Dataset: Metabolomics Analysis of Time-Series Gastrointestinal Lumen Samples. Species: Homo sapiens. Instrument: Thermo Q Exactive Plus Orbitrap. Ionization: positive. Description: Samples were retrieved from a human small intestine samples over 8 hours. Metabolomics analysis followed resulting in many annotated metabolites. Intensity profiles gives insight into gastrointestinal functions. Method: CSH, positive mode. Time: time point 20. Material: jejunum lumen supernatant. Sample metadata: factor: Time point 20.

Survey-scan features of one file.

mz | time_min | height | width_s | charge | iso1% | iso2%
236.163 | 2.91 | 1.8e5 | 3 | - | - | -
266.153 | 2.91 | 1.7e5 | 2 | - | - | -
266.174 | 2.91 | 1.5e5 | 2 | - | - | -
163.149 | 2.91 | 1.4e5 | 2 | - | - | -
210.186 | 2.91 | 1.2e5 | 3 | - | - | -
286.239 | 2.91 | 9.1e4 | 2 | - | - | -
445.402 | 2.91 | 9.0e4 | 2 | - | - | -
214.145 | 2.92 | 3.3e5 | 6 | - | - | -
122.097 | 2.92 | 1.1e5 | 6 | - | - | -
196.120 | 2.92 | 1.0e5 | 12 | - | - | -
554.179 | 2.93 | 1.3e5 | 2 | - | - | -
362.306 | 2.94 | 1.2e5 | 3 | - | - | -
294.940 | 2.94 | 1.2e5 | 11 | - | - | -
284.296 | 2.95 | 2.8e5 | 3 | - | - | -
214.067 | 2.95 | 1.6e5 | 12 | - | - | -
213.232 | 2.95 | 9.8e4 | 4 | - | - | -
395.257 | 2.95 | 1.3e5 | 2 | - | - | -
398.899 | 2.95 | 1.1e5 | 10 | - | - | -
214.150 | 2.96 | 5.2e5 | 7 | - | - | -
356.911 | 2.96 | 2.7e5 | 10 | - | - | -
278.894 | 2.96 | 2.1e5 | 11 | - | - | -
258.099 | 2.96 | 1.7e5 | 79 | - | - | -
466.887 | 2.96 | 1.2e5 | 9 | - | - | -
225.210 | 2.96 | 1.1e5 | 10 | - | - | -
484.368 | 2.96 | 1.0e5 | 2 | - | - | -
230.141 | 2.97 | 1.1e5 | 2 | - | - | -
711.577 | 2.98 | 1.2e5 | 2 | - | - | -
462.355 | 2.98 | 1.1e5 | 2 | - | - | -
197.168 | 2.98 | 9.6e4 | 25 | - | - | -
534.875 | 2.98 | 9.3e4 | 9 | - | - | -
580.366 | 2.98 | 8.7e4 | 2 | 1 | 34 | -
214.106 | 2.98 | 3.2e5 | 3 | - | - | -
214.113 | 2.98 | 1.7e5 | 3 | - | - | -
198.179 | 2.98 | 1.5e5 | 4 | - | - | -
424.898 | 2.98 | 1.5e5 | 10 | - | - | -
456.349 | 2.98 | 1.5e5 | 2 | - | - | -
346.882 | 2.98 | 1.5e5 | 10 | - | - | -
218.921 | 2.98 | 1.3e5 | 16 | - | - | -
383.257 | 2.98 | 1.0e5 | 3 | - | - | -
430.915 | 3.00 | 1.9e5 | 10 | - | - | -
